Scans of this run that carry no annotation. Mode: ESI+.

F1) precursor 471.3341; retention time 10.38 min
89.0597/13
187.0334/3
265.1216/6
283.8209/3
318.8029/6
336.9758/3
381.2864/3
404.9856/7
427.3030/4
431.0101/6
453.3528/6
468.3836/7
468.9837/6
469.3052/11
471.3288/100

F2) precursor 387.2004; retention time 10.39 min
124.0831/8
177.1087/6
262.9557/8
271.1419/11
323.9551/6
328.0906/6
339.2629/10
341.1956/6
342.2054/10
346.1797/6
385.2525/33
385.2926/12
387.2024/100

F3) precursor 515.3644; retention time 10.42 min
164.9270/87
254.8860/64
277.0043/59
287.0870/77
322.0093/41
345.3293/46
368.9622/67
369.2221/49
431.9614/62
447.1585/100
469.3250/95
512.5169/90
513.3599/79
513.4150/79
513.4443/74

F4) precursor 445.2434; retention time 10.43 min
80.9485/7
127.9867/4
131.1231/4
133.1154/4
175.1319/7
225.7486/6
239.1522/6
353.6817/6
354.1685/5
391.7075/5
399.2430/7
400.2377/10
404.2054/5
433.6949/5
442.2746/4
443.0237/7
443.3212/24
445.2394/100

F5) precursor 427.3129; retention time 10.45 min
90.9794/100
113.0621/94
122.0697/72
209.0603/53
211.9974/72
233.8564/47
258.8968/61
290.9554/61
368.2806/56
380.3092/92
404.9891/61
425.2621/44

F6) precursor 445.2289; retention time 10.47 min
90.0538/19
142.1323/16
209.0684/12
210.1153/12
239.1520/11
242.9259/12
264.9225/9
341.1776/12
342.2006/9
345.2343/11
373.9357/14
376.1423/9
386.1040/14
398.8986/15
399.2269/9
400.2495/10
443.2329/29
443.2925/34
443.3332/100

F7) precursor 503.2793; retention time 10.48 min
134.9974/5
215.0339/6
231.0926/3
375.1715/6
376.1449/4
400.0456/5
436.9916/3
438.2032/3
439.2109/3
457.2687/20
458.2909/11
460.9684/5
461.2822/4
485.3632/6
500.3575/6
501.2493/4
501.3572/20
503.2857/100

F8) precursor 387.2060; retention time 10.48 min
80.9474/8
216.9160/6
232.1626/5
241.0473/5
283.1526/4
295.1801/11
341.1975/36
342.1932/12
385.2660/34
387.2018/100

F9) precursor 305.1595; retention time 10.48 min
113.0607/12
287.0764/8
303.1130/6
303.3047/6
305.1565/100

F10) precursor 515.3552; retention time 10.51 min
138.0692/3
153.0496/3
290.8276/2
308.9549/3
335.2766/3
336.8101/4
347.1584/4
349.2030/4
411.2172/3
450.9502/5
453.0110/4
469.2563/2
474.9498/3
483.2707/3
493.9590/5
513.2360/4
513.3596/4
515.3575/100

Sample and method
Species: Homo sapiens
Acquired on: maXis impact HD
Study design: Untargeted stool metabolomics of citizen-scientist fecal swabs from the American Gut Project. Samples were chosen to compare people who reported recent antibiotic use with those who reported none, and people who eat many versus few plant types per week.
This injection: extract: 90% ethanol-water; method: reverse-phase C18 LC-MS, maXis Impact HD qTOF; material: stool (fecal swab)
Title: American Gut Phase 1 - Metabolomics
MassIVE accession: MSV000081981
